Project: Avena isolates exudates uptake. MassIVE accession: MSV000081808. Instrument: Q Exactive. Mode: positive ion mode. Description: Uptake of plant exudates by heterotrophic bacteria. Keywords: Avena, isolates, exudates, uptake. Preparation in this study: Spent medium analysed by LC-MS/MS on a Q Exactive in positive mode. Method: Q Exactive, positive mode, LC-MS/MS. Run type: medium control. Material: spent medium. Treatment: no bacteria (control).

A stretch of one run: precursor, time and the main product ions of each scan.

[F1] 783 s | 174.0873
[60.0567,9]; [70.0661,60]; [71.0502,11]
[88.0766,3]; [98.9849,6]; [112.0875,5]
[114.0556,100]; [115.0592,4]; [130.0980,4]
[174.0880,47]

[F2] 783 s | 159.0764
[70.0661,100]; [86.0609,4]; [112.0660,2]
[113.0716,97]; [114.0556,30]; [115.0873,16]
[116.0713,7]; [141.0659,2]; [142.0506,2]
[159.0768,58]

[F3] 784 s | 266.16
[86.0609,3]; [98.0608,3]; [116.0713,3]
[182.0822,5]; [230.1033,11]; [248.1137,100]
[249.1162,7]; [266.1605,81]

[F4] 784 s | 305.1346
[186.0766,100]; [187.0799,4]; [211.1084,18]
[219.1751,10]; [241.1189,3]; [269.1143,30]
[305.1351,90]

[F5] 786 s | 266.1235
[86.0608,4]; [87.0449,4]; [98.0608,4]
[104.0714,3]; [182.0814,6]; [230.1030,15]
[248.1137,100]; [249.1158,7]; [266.1251,25]

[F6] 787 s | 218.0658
[111.0448,3]; [130.0510,2]; [154.0499,3]
[155.0709,9]; [158.0456,4]; [173.0816,11]
[177.0247,3]; [182.0454,13]; [200.0561,64]
[218.0668,100]

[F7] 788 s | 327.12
[98.9850,45]; [143.8998,1]; [174.9929,28]
[208.0585,12]; [225.0847,3]; [250.9997,10]
[309.1066,38]; [310.1090,2]; [327.1165,100]

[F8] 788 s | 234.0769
[74.1039,3]; [103.8950,4]; [112.0741,21]
[144.9935,100]; [150.8585,4]; [234.0774,99]

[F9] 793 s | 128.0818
[69.0343,3]; [82.0660,2]; [83.0615,2]
[86.0610,59]; [111.0561,17]; [128.0824,100]

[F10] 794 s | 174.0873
[60.0567,7]; [70.0662,61]; [71.0502,12]
[88.0766,3]; [98.9851,10]; [112.0875,3]
[114.0557,100]; [115.0397,3]; [130.0981,5]
[174.0882,47]

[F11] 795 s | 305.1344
[186.0768,100]; [187.0801,3]; [211.1086,17]
[219.1750,13]; [241.1191,4]; [269.1144,29]
[305.1353,89]

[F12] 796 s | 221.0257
[62.9828,4]; [87.9779,18]; [105.0043,11]
[117.9883,38]; [142.9834,6]; [160.9940,100]
[221.0269,7]

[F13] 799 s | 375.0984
[83.0225,51]; [86.0972,2]; [139.0119,16]
[161.0527,6]; [199.0445,100]; [215.0740,7]
[233.0855,2]

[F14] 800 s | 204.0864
[56.0505,1]; [70.0662,8]; [102.0557,4]
[103.0397,6]; [114.0556,18]; [130.0502,2]
[149.0238,4]; [158.0818,40]; [159.0857,1]
[204.0874,100]

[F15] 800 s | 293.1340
[114.0556,22]; [116.0711,26]; [132.0661,24]
[174.0768,33]; [197.0930,35]; [215.1035,45]
[239.1030,20]; [257.1133,9]; [275.1248,75]
[293.1354,100]

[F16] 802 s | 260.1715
[70.0663,11]; [86.0974,9]; [88.0878,10]
[149.0243,8]; [173.0927,7]; [213.1247,4]
[215.1156,14]; [242.1036,3]; [243.1464,8]
[260.1728,100]

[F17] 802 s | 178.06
[61.0407,100]; [62.0377,2]; [62.0441,3]
[74.0246,12]; [88.0224,7]; [117.0302,18]
[118.0507,2]; [132.0663,3]; [134.0564,9]
[149.0242,3]

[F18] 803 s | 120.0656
[56.0506,8]; [57.0347,14]; [74.0611,39]
[84.0454,11]; [85.0293,14]; [102.0561,10]
[102.0922,3]; [103.0398,100]; [104.0433,2]
[120.0661,25]

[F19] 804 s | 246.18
[72.0818,100]; [84.0816,4]; [129.1029,2]
[130.0505,2]; [148.0609,55]; [229.1544,2]
[246.1819,5]

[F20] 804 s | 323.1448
[146.0817,6]; [186.0770,77]; [190.0540,5]
[204.0874,18]; [211.1086,67]; [269.1140,100]
[270.1184,5]; [287.1258,4]; [305.1348,60]
[323.1456,85]

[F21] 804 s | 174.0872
[60.0567,7]; [70.0661,55]; [71.0501,11]
[88.0767,3]; [112.0876,4]; [114.0556,100]
[115.0592,3]; [128.0713,3]; [130.0980,3]
[174.0881,43]

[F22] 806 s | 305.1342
[129.1033,4]; [143.1183,8]; [171.1130,5]
[186.0767,100]; [187.0799,5]; [211.1086,25]
[219.1748,11]; [269.1140,43]; [287.1254,7]
[305.1351,83]

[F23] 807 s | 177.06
[61.0407,100]; [74.0246,12]; [117.0301,20]
[134.0565,10]; [149.0240,5]

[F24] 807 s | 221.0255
[62.9828,3]; [87.9779,19]; [105.0043,12]
[117.9882,36]; [142.9837,5]; [160.9939,100]
[178.0209,3]; [221.0264,8]

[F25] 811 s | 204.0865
[70.0661,8]; [102.0558,4]; [103.0397,5]
[114.0556,21]; [130.0505,5]; [149.0237,5]
[158.0817,39]; [170.0454,4]; [187.0716,2]
[204.0873,100]

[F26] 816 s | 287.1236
[93.0553,6]; [185.0928,36]; [186.0962,6]
[197.0933,4]; [211.1083,69]; [212.1119,4]
[269.1140,100]; [270.1166,5]; [287.1237,9]

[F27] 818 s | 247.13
[72.0818,100]; [84.0817,57]; [85.0850,5]
[86.0972,7]; [101.1081,6]; [129.1027,26]
[147.1133,14]; [148.0609,50]; [229.1555,19]
[247.1297,36]

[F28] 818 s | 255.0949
[60.0821,2]; [71.0864,1]; [83.0816,2]
[98.9850,8]; [110.0720,10]; [140.0690,2]
[156.0273,43]; [196.0724,18]; [236.1227,3]
[255.0962,100]

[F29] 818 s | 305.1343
[129.1032,5]; [186.0768,14]; [211.1085,61]
[212.1114,3]; [219.1750,16]; [229.1190,4]
[269.1140,100]; [270.1176,5]; [287.1238,9]
[305.1314,11]

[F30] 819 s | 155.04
[83.0614,3]; [95.0612,11]; [110.0720,100]
[138.0165,4]; [149.9727,3]; [155.0431,11]

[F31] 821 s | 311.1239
[84.0454,6]; [136.0762,100]; [137.0797,6]
[148.0610,17]; [150.0777,14]; [182.0819,7]
[241.0796,6]; [247.1085,9]; [293.1137,13]
[311.1236,32]

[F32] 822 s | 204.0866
[70.0661,8]; [102.0559,3]; [103.0397,5]
[114.0556,20]; [130.0504,9]; [149.0239,11]
[158.0817,40]; [170.0452,9]; [187.0723,5]
[204.0873,100]

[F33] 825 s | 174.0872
[60.0567,11]; [70.0662,77]; [71.0501,13]
[88.0765,4]; [98.9849,5]; [112.0876,4]
[114.0557,100]; [115.0399,3]; [130.0977,4]
[174.0881,56]

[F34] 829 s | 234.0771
[72.0818,48]; [73.0850,5]; [112.0741,24]
[144.9935,92]; [216.0870,4]; [234.0779,100]

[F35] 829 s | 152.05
[58.0663,14]; [59.0741,21]; [89.0607,2]
[134.0604,2]; [152.0479,100]

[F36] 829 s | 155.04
[95.0612,10]; [110.0720,100]; [149.9725,3]
[155.0430,11]

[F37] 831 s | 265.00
[86.0609,35]; [98.0609,4]; [181.0975,19]
[211.1085,4]; [223.9777,43]; [229.1191,70]
[241.9885,100]; [247.1299,53]; [248.1127,21]
[256.0039,30]

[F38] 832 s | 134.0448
[74.0247,100]; [87.0561,6]; [88.0402,66]
[116.0350,10]; [134.0449,5]

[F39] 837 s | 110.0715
[55.0554,2]; [56.0506,2]; [65.0401,1]
[67.0553,2]; [69.0709,7]; [81.0456,2]
[82.0535,10]; [83.0614,55]; [93.0456,28]
[110.0721,100]

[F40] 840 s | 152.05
[58.0663,14]; [59.0741,21]; [61.0364,1]
[66.0256,1]; [152.0478,100]

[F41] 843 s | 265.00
[86.0608,5]; [181.0984,3]; [212.8943,2]
[223.9775,38]; [229.1192,12]; [241.9883,100]
[247.1301,9]; [248.1138,4]; [256.0039,37]

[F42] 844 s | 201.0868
[74.0973,2]; [75.1009,2]; [84.0453,81]
[90.0558,100]; [155.0822,29]; [183.0768,7]
[201.0877,31]

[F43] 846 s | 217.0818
[56.0507,4]; [58.0662,5]; [102.0558,47]
[143.0820,21]; [145.0977,4]; [155.0710,6]
[171.0768,10]; [173.0815,7]; [189.0877,100]
[217.0827,27]

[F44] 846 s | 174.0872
[60.0568,9]; [70.0662,71]; [71.0502,11]
[88.0766,5]; [98.9851,7]; [112.0878,5]
[114.0557,100]; [115.0398,3]; [130.0981,4]
[174.0882,54]

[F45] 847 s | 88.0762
[70.0297,2]; [70.0662,25]; [72.0454,3]
[72.0818,4]; [88.0766,100]

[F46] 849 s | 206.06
[57.0709,2]; [86.0974,14]; [88.0401,4]
[116.0536,10]; [146.9824,100]; [149.0239,26]
[150.0269,4]

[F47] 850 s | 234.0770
[72.0818,10]; [90.0561,2]; [102.0558,2]
[112.0740,27]; [144.9936,91]; [163.0043,2]
[216.0871,10]; [234.0779,100]

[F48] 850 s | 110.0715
[55.0553,1]; [56.0505,2]; [69.0709,8]
[81.0456,2]; [82.0535,7]; [83.0613,47]
[84.0791,1]; [93.0456,30]; [94.9346,1]
[110.0721,100]

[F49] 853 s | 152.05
[58.0662,14]; [59.0741,19]; [71.9964,1]
[152.0479,100]

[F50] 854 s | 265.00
[155.9012,3]; [223.9776,45]; [237.9937,2]
[241.9883,100]; [248.1136,8]; [256.0038,38]

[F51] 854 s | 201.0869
[74.0974,3]; [84.0454,75]; [90.0559,100]
[114.0558,3]; [155.0820,34]; [183.0775,6]
[201.0880,23]

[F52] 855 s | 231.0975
[70.0662,100]; [71.0694,3]; [74.0611,2]
[84.0454,9]; [102.0561,2]; [120.0662,23]
[140.0711,2]; [213.0872,3]; [231.0982,30]

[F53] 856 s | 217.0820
[58.0662,3]; [102.0558,42]; [111.0448,5]
[143.0821,19]; [155.0710,11]; [171.0769,13]
[173.0818,14]; [189.0877,100]; [198.9752,5]
[217.0829,29]

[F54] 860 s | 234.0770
[70.0659,2]; [72.0818,2]; [90.0559,4]
[102.0558,2]; [112.0740,25]; [120.0668,5]
[144.9936,87]; [216.0875,8]; [234.0777,100]

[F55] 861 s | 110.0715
[55.0552,2]; [56.0507,2]; [59.9336,1]
[67.0553,1]; [69.0709,6]; [81.0456,2]
[82.0535,8]; [83.0613,49]; [93.0455,25]
[110.0720,100]

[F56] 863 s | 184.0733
[60.0819,5]; [71.0740,1]; [86.0974,26]
[87.1006,1]; [98.9850,1]; [104.1076,1]
[125.0004,13]; [184.0740,100]

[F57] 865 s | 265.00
[214.9789,3]; [223.9777,47]; [241.9884,100]
[248.1149,4]; [256.0040,27]

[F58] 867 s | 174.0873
[60.0568,9]; [70.0662,57]; [71.0502,11]
[88.0765,4]; [98.9850,11]; [112.0877,4]
[114.0557,100]; [115.0593,4]; [130.0983,4]
[174.0882,46]

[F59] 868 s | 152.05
[58.0662,13]; [59.0741,19]; [134.0606,2]
[138.8359,1]; [143.1715,1]; [152.0478,100]

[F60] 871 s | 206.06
[57.0709,4]; [86.0973,12]; [116.0536,11]
[146.9824,100]; [149.0239,32]; [150.0272,5]

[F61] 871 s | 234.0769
[72.0820,4]; [90.0559,5]; [102.0557,11]
[112.0740,25]; [144.9936,100]; [174.0772,4]
[188.0924,13]; [216.0871,16]; [217.0835,3]
[234.0776,94]

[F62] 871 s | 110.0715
[55.0553,2]; [56.0505,4]; [60.9648,1]
[69.0709,6]; [79.9255,1]; [81.0460,1]
[82.0533,7]; [83.0613,42]; [93.0456,26]
[110.0721,100]

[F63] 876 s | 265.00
[196.9681,2]; [223.9777,40]; [241.9885,100]
[256.0040,29]

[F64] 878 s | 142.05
[60.0454,22]; [68.0505,28]; [84.0454,36]
[88.9792,3]; [96.0452,7]; [114.0556,100]
[119.0194,6]; [142.0504,91]

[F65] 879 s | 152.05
[56.0309,1]; [58.0662,15]; [59.0740,19]
[79.8823,1]; [152.0478,100]

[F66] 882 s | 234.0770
[72.0816,2]; [102.0555,2]; [112.0741,22]
[115.0874,2]; [144.9935,89]; [188.0921,2]
[216.0867,7]; [234.0777,100]

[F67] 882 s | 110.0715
[56.0506,3]; [67.0552,1]; [69.0709,4]
[81.0457,2]; [82.0535,8]; [83.0613,48]
[93.0456,29]; [110.0720,100]

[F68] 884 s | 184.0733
[58.0667,1]; [60.0819,6]; [86.0974,26]
[87.1006,1]; [98.9852,1]; [104.1078,1]
[125.0005,13]; [184.0741,100]

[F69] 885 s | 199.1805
[69.0710,12]; [74.0975,100]; [75.1008,2]
[83.0226,3]; [83.0864,3]; [100.0765,40]
[111.1176,15]; [154.1343,2]; [175.9859,11]
[199.1815,75]

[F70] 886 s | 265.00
[223.9773,38]; [241.9884,100]; [256.0041,31]

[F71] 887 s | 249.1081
[74.0611,91]; [84.0454,6]; [130.0504,10]
[148.0612,100]; [160.9676,17]; [161.0965,6]
[170.0449,13]; [203.1034,6]; [231.0992,17]
[249.1089,58]

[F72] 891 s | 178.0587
[62.9828,30]; [83.9284,5]; [88.0225,95]
[98.9847,8]; [132.0665,6]; [133.0373,5]
[149.0242,38]; [160.9817,18]; [178.0597,100]

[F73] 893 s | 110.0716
[55.0553,1]; [56.0505,3]; [69.0709,4]
[81.0459,2]; [81.0711,1]; [82.0535,6]
[83.0613,44]; [93.0456,26]; [110.0720,100]

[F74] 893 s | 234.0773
[88.0224,3]; [112.0740,27]; [144.9936,100]
[216.0882,3]; [234.0777,94]

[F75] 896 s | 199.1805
[69.0708,9]; [74.0975,100]; [100.0765,32]
[111.1175,10]; [117.1029,3]; [175.9862,9]
[199.1813,74]

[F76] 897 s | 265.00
[223.9778,47]; [241.9884,100]; [256.0042,31]

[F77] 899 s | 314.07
[66.0516,7]; [91.0551,100]; [149.0236,58]
[182.0436,16]; [201.2504,9]; [220.8296,8]
[232.9325,8]; [257.0753,12]

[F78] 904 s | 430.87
[136.9407,100]; [234.9181,94]; [235.9211,2]
[332.8957,15]

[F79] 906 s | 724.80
[136.9408,61]; [234.9181,100]; [332.8953,65]
[430.8735,10]; [528.8502,24]; [626.8237,3]

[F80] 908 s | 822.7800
[136.9406,52]; [234.9179,100]; [235.9216,2]
[332.8951,69]; [430.8729,12]; [528.8500,34]
[626.8268,9]

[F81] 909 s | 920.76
[136.9407,49]; [234.9181,100]; [332.8952,81]
[333.8979,3]; [430.8724,14]; [528.8502,30]
[626.8268,39]

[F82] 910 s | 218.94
[136.9407,100]; [148.0615,12]; [203.1444,2]

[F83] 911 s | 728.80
[136.9407,100]; [138.9387,54]; [234.9181,90]
[236.9161,88]; [238.9145,18]; [332.8953,32]
[334.8937,62]; [336.8935,21]; [530.8469,16]
[532.8458,15]

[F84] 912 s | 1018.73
[136.9406,40]; [234.9180,100]; [332.8950,86]
[430.8724,17]; [528.8503,36]; [529.8495,2]
[626.8268,47]; [627.8289,3]; [724.8081,7]
[822.7742,3]

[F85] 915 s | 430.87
[136.9408,100]; [234.9181,85]; [235.9221,2]
[332.8954,15]

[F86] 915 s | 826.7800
[136.9407,62]; [138.9387,37]; [234.9181,97]
[236.9160,100]; [332.8953,45]; [334.8937,83]
[336.8917,19]; [432.8683,15]; [530.8500,41]
[532.8469,27]

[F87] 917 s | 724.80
[136.9407,67]; [234.9180,100]; [235.9211,2]
[332.8953,65]; [333.8982,2]; [430.8731,12]
[528.8507,27]; [626.8292,3]

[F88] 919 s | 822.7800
[136.9407,58]; [234.9181,100]; [332.8952,75]
[333.9008,2]; [430.8730,13]; [528.8505,41]
[529.8549,2]; [626.8268,12]

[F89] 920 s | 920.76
[136.9406,45]; [234.9180,100]; [235.9217,2]
[332.8952,84]; [333.8979,3]; [430.8731,14]
[528.8505,33]; [626.8273,37]; [627.8299,3]

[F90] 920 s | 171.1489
[72.0454,23]; [83.0864,6]; [89.0719,50]
[171.1499,100]

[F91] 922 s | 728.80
[136.9408,95]; [138.9388,67]; [234.9177,79]
[236.9162,100]; [238.9142,21]; [332.8958,30]
[334.8934,68]; [336.8928,18]; [530.8477,18]
[532.8463,17]

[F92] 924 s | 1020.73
[136.9407,41]; [234.9180,100]; [236.9158,31]
[332.8951,78]; [334.8934,34]; [430.8733,15]
[528.8497,25]; [530.8481,25]; [626.8271,24]
[628.8252,37]

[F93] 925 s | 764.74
[176.8761,100]; [372.8312,28]; [470.8089,10]
[568.7827,8]; [666.7582,3]

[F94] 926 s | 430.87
[136.9408,100]; [234.9182,73]; [332.8954,14]

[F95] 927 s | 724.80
[136.9406,73]; [234.9180,100]; [235.9219,2]
[332.8952,62]; [430.8731,11]; [528.8503,30]
[626.8285,4]

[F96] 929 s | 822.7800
[136.9408,59]; [234.9181,100]; [332.8953,65]
[430.8730,12]; [528.8509,35]; [626.8267,11]

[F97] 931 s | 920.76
[136.9407,42]; [234.9181,100]; [332.8953,76]
[333.8990,3]; [430.8726,16]; [528.8506,31]
[626.8269,30]; [627.8307,3]

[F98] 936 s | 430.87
[136.9407,100]; [234.9181,73]; [235.9216,2]
[332.8954,14]

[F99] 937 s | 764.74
[176.8761,100]; [372.8307,27]; [470.8086,13]
[568.7866,11]

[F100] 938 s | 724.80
[136.9407,69]; [234.9181,100]; [332.8954,66]
[430.8725,12]; [528.8506,28]; [626.8334,4]
